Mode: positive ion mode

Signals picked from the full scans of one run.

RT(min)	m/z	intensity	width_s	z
4.99	336.183	1.0e1	4	-
5.00	111.982	1.9e1	7	-
5.01	671.185	3.7e1	4	-
5.01	115.966	1.2e1	10	-
5.02	169.973	1.6e1	4	-
5.03	772.195	3.1e1	6	-
5.04	112.957	1.7e1	5	-
5.04	569.805	1.1e1	3	-
5.05	655.180	3.3e1	5	-
5.05	112.011	2.0e1	4	-
5.05	642.195	1.9e1	4	-
5.05	638.203	1.9e1	4	-
5.07	609.170	6.0e1	4	-
5.07	186.958	4.5e1	8	-
5.07	701.156	2.1e1	5	-
5.07	114.965	1.2e1	7	-
5.07	102.014	1.0e1	8	-
5.08	157.999	1.6e1	8	-
5.09	579.164	2.4e1	3	-
5.09	117.929	1.0e1	3	-
5.11	112.015	2.8e1	11	-
5.11	156.968	1.2e1	12	-
5.12	447.176	3.8e1	3	-
5.12	110.015	1.3e1	7	-
5.12	539.249	3.7e1	5	-
5.12	145.926	1.6e1	4	-
5.13	317.028	4.8e1	6	-
5.14	595.160	4.5e1	7	-
5.14	787.197	3.4e1	5	-
5.15	802.219	5.6e1	6	-
5.15	141.956	3.5e1	5	-
5.15	519.232	2.7e1	4	-
5.16	186.954	4.6e1	11	-
5.17	803.209	2.5e1	4	-
5.17	111.982	1.7e1	4	-
5.17	594.255	1.6e1	6	-
5.18	336.180	5.6e1	5	-
5.18	393.198	1.8e1	2	-
5.19	540.250	1.3e1	4	-
5.19	537.248	1.0e1	5	-
5.20	158.003	2.0e1	7	-
5.23	341.141	1.0e1	4	-
5.23	452.001	2.0e1	4	-
5.24	110.017	1.4e1	14	-
5.27	113.961	5.2e1	4	-
5.27	891.145	1.8e1	2	-
5.29	522.239	3.3e1	5	-
5.29	111.980	2.3e1	4	-
5.29	149.044	1.4e1	3	-
5.30	1500.315	1.5e1	3	-
5.30	101.058	1.2e1	4	-
5.31	757.191	3.7e1	2	1
5.31	495.411	2.7e1	4	-
5.31	112.960	1.1e1	4	-
5.32	515.120	2.5e1	4	-
5.32	1008.226	2.4e1	3	-
5.33	214.178	5.3e1	3	-
5.33	469.038	1.8e1	6	-
5.34	801.192	1.3e1	4	-
5.34	507.107	1.8e1	4	-
5.34	100.506	1.7e1	14	-
5.36	156.959	1.3e1	5	-
5.40	185.110	2.2e1	4	-
5.40	159.961	1.7e1	13	-
5.40	114.965	1.1e1	6	-
5.40	145.931	2.4e1	3	-
5.40	112.012	2.1e1	13	-
5.42	171.986	1.1e1	5	-
5.43	112.957	1.6e1	11	-
5.45	128.949	6.0e1	7	-
5.45	275.197	1.6e1	3	-
5.45	111.981	2.4e1	12	-
5.46	771.203	1.3e1	7	-
5.49	114.966	1.4e1	4	-
5.50	853.225	1.4e1	2	-
5.51	112.013	2.3e1	11	-
5.52	745.180	6.7e1	6	-
5.52	833.210	3.5e1	4	-
5.52	834.242	1.5e1	2	-
5.53	110.013	1.7e1	5	-
5.53	209.110	1.4e1	4	-
5.54	759.195	5.8e1	3	1
5.54	721.226	3.8e1	4	-
5.54	755.249	2.2e1	5	1
5.55	711.192	2.5e1	5	-
5.56	801.211	3.5e1	5	-
5.56	141.954	3.2e1	4	-
5.56	715.182	2.3e1	6	-
5.56	143.954	1.1e1	5	-
5.56	127.041	1.1e1	3	-
5.57	241.886	1.0e1	4	-
5.57	463.192	1.0e1	5	-
5.60	111.985	2.4e1	3	-
5.62	110.016	2.4e1	6	-
5.63	468.242	1.9e1	5	-
5.64	186.955	5.1e1	22	-
5.66	141.959	5.1e1	33	1
5.67	419.142	3.8e1	4	-
5.67	599.288	2.5e1	5	-
5.67	112.016	2.5e1	13	-
5.68	509.066	1.0e1	4	-
5.69	186.958	4.8e1	3	-
5.69	437.160	2.8e1	4	-
5.70	115.962	2.1e1	22	-
5.70	139.989	1.4e1	8	-
5.71	112.956	1.5e1	5	-
5.72	692.199	1.9e1	3	-
5.72	111.981	3.3e1	11	-
5.72	739.172	2.9e1	4	-
5.73	691.207	4.4e1	5	-
5.73	579.129	2.9e1	3	-
5.73	493.118	2.7e1	6	-
5.74	156.972	1.6e1	6	-
5.75	186.954	4.9e1	4	-
5.76	771.212	4.1e1	4	-
5.76	773.238	2.2e1	4	-
5.76	680.203	1.5e1	5	-
5.76	143.962	1.3e1	3	-
5.78	128.949	5.8e1	12	-
5.78	331.080	4.1e1	6	-
5.78	110.018	1.9e1	6	-
5.78	157.996	1.7e1	5	-
5.78	241.883	1.1e1	5	-
5.79	579.121	4.9e1	5	-
5.79	169.977	2.0e1	5	-
5.79	159.958	1.0e1	3	-
5.82	186.957	5.4e1	5	-
5.83	111.017	5.9e1	55	-
5.83	557.152	6.4e1	5	1
5.84	112.956	1.9e1	8	-
5.84	111.518	1.5e1	5	-
5.85	114.968	1.2e1	5	-
5.89	141.955	4.7e1	7	-
5.89	354.190	1.9e1	4	-
5.90	336.176	1.2e1	5	-
5.90	775.201	1.1e1	5	-
5.91	139.035	2.5e1	4	-
5.92	111.980	2.0e1	4	-
5.92	121.027	1.4e1	5	-
5.93	340.205	5.6e1	4	-
5.94	110.013	1.8e1	4	-
5.96	114.974	1.3e1	5	-
5.97	156.967	1.8e1	3	-
5.99	159.957	1.4e1	5	-
6.00	171.991	1.4e1	4	-
6.00	241.880	1.2e1	5	-
6.00	211.131	2.5e1	4	-
6.00	303.874	1.1e1	3	-
6.01	367.098	1.4e1	4	-
6.05	699.189	5.8e1	4	-
6.05	169.969	1.3e1	3	-
6.06	186.955	6.3e1	36	-
6.07	699.178	5.6e1	4	1
6.07	112.958	1.6e1	4	-
6.10	114.969	2.1e1	8	-
6.11	659.179	2.5e1	5	-
6.11	139.989	2.0e1	7	-
6.12	689.197	6.1e1	6	1
6.12	169.976	2.3e1	10	-
6.13	258.882	1.4e1	6	-
6.13	154.993	1.2e1	3	-
6.15	193.116	1.2e1	4	-
6.16	145.930	1.2e1	3	-
6.16	111.979	2.7e1	6	1
6.18	130.963	5.8e1	5	-
6.18	156.966	2.4e1	4	-
6.19	154.989	1.5e1	3	-
6.19	182.978	1.3e1	8	-
6.19	184.981	1.2e1	9	-
6.22	141.958	4.9e1	20	-
6.22	145.928	1.7e1	8	-
6.22	149.947	1.0e1	3	-
6.24	171.994	1.9e1	4	-
6.26	115.963	2.1e1	19	-
6.27	154.985	1.8e1	6	-
6.28	689.195	3.1e1	3	-
6.28	110.017	2.4e1	24	-
6.29	158.004	1.5e1	4	-
6.29	114.968	1.3e1	6	-
6.30	481.318	2.0e1	6	-
6.30	139.983	1.3e1	8	-
6.30	117.933	1.1e1	4	-
6.31	111.516	1.5e1	5	-
6.32	149.947	1.2e1	8	-
6.33	179.139	2.3e1	4	-
6.33	457.098	1.1e1	4	-
6.33	714.298	2.3e1	2	-
6.34	169.972	1.8e1	3	-
6.35	161.128	1.6e1	2	-
6.35	447.211	1.3e1	4	-
6.37	157.997	1.9e1	5	-
6.38	156.972	1.6e1	3	-
6.38	873.170	3.1e1	7	-
6.38	154.991	2.2e1	4	-
6.38	556.147	1.6e1	5	-
6.39	241.882	1.7e1	11	-
6.39	275.210	1.0e1	4	-
6.40	801.209	5.4e1	7	-
6.40	159.958	1.4e1	4	-
6.43	169.977	2.1e1	8	-
6.43	143.954	1.1e1	3	-
6.44	763.222	3.6e1	6	-
6.48	729.196	2.2e1	4	-
6.51	115.961	2.2e1	11	-
6.51	157.080	1.0e1	4	-
6.53	169.973	1.9e1	3	-
6.54	159.962	2.6e1	5	-
6.54	405.122	1.0e1	4	-
6.54	184.965	1.0e1	5	-
6.55	115.964	2.2e1	14	-
6.56	126.960	1.1e1	7	-
6.60	114.968	1.4e1	8	-
6.60	111.980	2.7e1	5	-
6.61	111.983	2.8e1	9	-
6.61	315.223	2.4e1	4	-
6.62	102.012	1.3e1	7	-
6.64	126.953	1.2e1	7	-
6.65	169.982	1.6e1	4	-
6.67	549.299	1.6e1	6	-
6.67	303.877	1.2e1	3	-
6.69	145.929	2.2e1	10	-
6.69	241.881	1.9e1	10	-
6.71	169.974	2.1e1	3	-
6.72	141.960	5.2e1	8	-
6.72	171.988	1.6e1	6	-
6.74	112.965	1.5e1	6	-
6.74	111.517	1.5e1	3	-
6.75	114.966	1.4e1	5	-
6.75	112.958	1.4e1	8	-
6.76	303.884	1.7e1	5	-
6.78	141.957	5.1e1	25	-
6.80	111.986	2.3e1	4	-
6.81	154.986	1.6e1	7	-
6.82	115.963	2.1e1	7	-
6.84	114.966	1.3e1	4	-
6.88	112.960	1.4e1	5	-
6.89	111.984	3.1e1	4	-
6.91	110.016	2.5e1	38	-
6.91	139.985	1.4e1	3	-
6.91	102.012	1.0e1	6	-
6.92	141.959	5.0e1	13	-
6.93	186.955	6.6e1	35	-
6.94	112.954	2.0e1	3	-
6.97	110.013	2.0e1	6	-
6.98	157.999	1.9e1	7	-
6.98	599.294	2.8e1	7	-
6.98	171.992	1.9e1	6	-
6.98	169.977	1.8e1	6	-
6.98	182.980	1.2e1	4	-
6.99	100.507	2.7e1	20	-
7.00	111.980	3.1e1	14	-
7.00	241.880	1.9e1	13	-
7.04	154.989	1.6e1	5	-
7.04	557.161	1.3e1	7	-
7.04	111.520	1.1e1	10	-
7.05	112.956	2.3e1	6	-
7.06	149.948	1.2e1	6	-
7.07	599.301	1.9e1	3	-
7.07	114.969	1.7e1	4	-
7.09	430.001	1.3e1	5	-
7.11	528.145	4.6e1	7	-
7.12	276.202	5.5e1	4	-
7.13	195.135	6.3e1	10	-
7.13	149.129	2.7e1	8	-
7.13	549.124	1.5e1	4	-
7.13	258.885	1.4e1	4	-
7.14	266.057	5.0e1	7	-
7.14	383.145	4.7e1	5	-
7.14	157.999	2.1e1	3	-
7.14	117.957	1.2e1	4	-
7.14	712.367	1.2e1	5	-
7.15	294.215	3.7e1	5	-
7.15	154.986	2.1e1	5	-
7.16	711.368	3.6e1	9	-
7.16	307.080	3.1e1	7	-
7.17	156.961	1.5e1	8	-
7.17	117.936	1.1e1	4	-
7.18	498.138	1.1e1	5	-
7.19	387.147	1.9e1	7	-
7.19	241.883	1.4e1	6	-
7.19	557.168	1.4e1	4	-
7.19	159.962	1.4e1	10	-
7.19	424.145	1.3e1	7	-
7.19	112.962	1.3e1	4	-
7.20	710.362	6.1e1	6	-
7.20	383.141	3.8e1	6	-
7.20	267.060	2.1e1	5	-
7.21	365.129	3.1e1	5	-
7.23	126.966	1.2e1	5	-
7.24	114.967	1.2e1	6	-
7.26	529.173	1.0e1	4	-
7.28	158.001	2.5e1	6	-
7.28	117.956	1.2e1	4	-
7.28	138.975	1.0e1	3	-
7.29	154.989	2.0e1	8	-
7.29	236.935	1.0e1	3	-
7.31	159.965	1.8e1	3	-
7.31	111.515	1.1e1	7	-
7.32	111.980	3.2e1	13	-
7.32	156.968	1.7e1	6	-
7.33	241.885	1.8e1	3	-
7.35	112.957	1.9e1	3	-
7.37	141.957	5.2e1	13	1
7.37	226.177	1.1e1	6	-
7.37	529.151	1.0e1	5	-
7.38	100.507	2.6e1	13	-
7.40	112.014	4.6e1	57	-
7.40	111.518	1.2e1	2	-
7.41	145.927	2.3e1	5	-
7.41	117.936	1.9e1	4	-
7.42	143.955	1.6e1	3	-
7.43	112.954	1.8e1	4	-
7.43	117.932	1.6e1	5	-
7.43	130.006	1.0e1	4	-
7.44	113.011	1.0e1	8	-
7.45	111.514	1.4e1	5	-
7.46	141.958	4.3e1	3	-
7.47	184.978	1.6e1	5	-
7.47	159.962	1.6e1	13	-
7.49	142.964	1.1e1	6	-
7.51	100.505	1.6e1	4	-
7.53	385.168	2.7e1	2	-
7.54	111.980	3.2e1	3	-
7.54	257.223	1.3e1	7	-
7.55	145.928	1.8e1	11	-
7.56	169.975	2.0e1	8	-
7.56	165.126	1.5e1	11	-
7.57	147.112	1.9e1	4	-
7.57	143.957	1.8e1	10	-
7.58	171.995	1.1e1	7	-
7.59	277.212	5.8e1	9	-
7.59	307.083	4.4e1	9	-
7.59	387.173	2.2e1	3	-
7.61	195.136	6.1e1	9	-
7.61	367.153	1.4e1	6	-
7.62	171.989	2.0e1	5	-
7.62	715.392	1.7e1	10	-
7.62	481.306	1.5e1	6	-
7.62	267.069	1.5e1	5	-
7.62	238.063	1.4e1	8	-
7.63	241.878	2.1e1	5	-
7.63	139.988	1.7e1	7	-
7.63	113.010	1.2e1	9	-
7.64	266.054	4.1e1	5	-
7.64	179.141	2.8e1	5	-
7.64	296.226	2.3e1	7	-
7.65	366.148	4.4e1	12	-
7.66	169.972	1.6e1	4	-
7.66	158.002	1.5e1	8	-
7.66	354.222	1.3e1	4	-
7.68	186.957	5.9e1	6	-
7.68	714.398	2.6e1	4	-
7.69	227.124	5.7e1	4	-
7.69	481.315	1.8e1	6	-
7.70	161.127	2.3e1	6	-
7.70	159.962	2.2e1	3	-
7.70	111.515	1.1e1	4	-
7.75	241.885	2.1e1	6	-
7.75	114.967	1.5e1	4	-
7.75	154.989	1.4e1	5	-
7.77	169.974	1.9e1	4	-
7.77	143.954	1.8e1	5	-
7.78	110.016	3.5e1	33	-
7.81	126.961	1.5e1	9	-
7.81	142.962	1.4e1	4	-
7.82	112.958	1.7e1	2	-
7.83	241.884	2.6e1	7	-
7.84	115.962	2.7e1	16	-
7.86	111.519	1.0e1	6	-
7.86	143.957	1.7e1	11	-
7.86	140.990	1.3e1	4	-
7.87	567.315	5.8e1	9	1
7.87	636.210	1.2e1	4	-
7.87	552.307	1.1e1	3	-
7.88	301.252	3.0e1	5	-
7.89	145.926	2.1e1	5	-
7.89	140.953	1.0e1	5	-
7.90	566.310	1.5e1	5	-
7.92	607.303	3.8e1	15	-
7.92	639.237	3.1e1	12	-
7.92	110.015	2.2e1	5	-
7.92	524.251	2.0e1	9	-
7.92	283.238	1.7e1	4	-
7.93	113.013	1.3e1	8	-
7.95	111.979	3.0e1	16	-
7.95	568.304	2.4e1	5	-
7.95	679.253	1.9e1	6	-
7.97	531.284	2.9e1	9	-
7.97	171.991	1.7e1	2	-
7.97	302.244	1.0e1	5	-
7.97	112.515	1.0e1	16	-
7.97	532.301	1.0e1	3	-
7.97	550.302	4.5e1	10	-
7.97	112.956	1.5e1	5	-
7.97	684.256	1.2e1	5	-
7.98	301.251	3.9e1	3	-
7.98	156.963	1.2e1	3	-
7.99	283.234	1.7e1	3	-
7.99	566.293	1.3e1	6	-
8.00	117.937	1.5e1	3	-
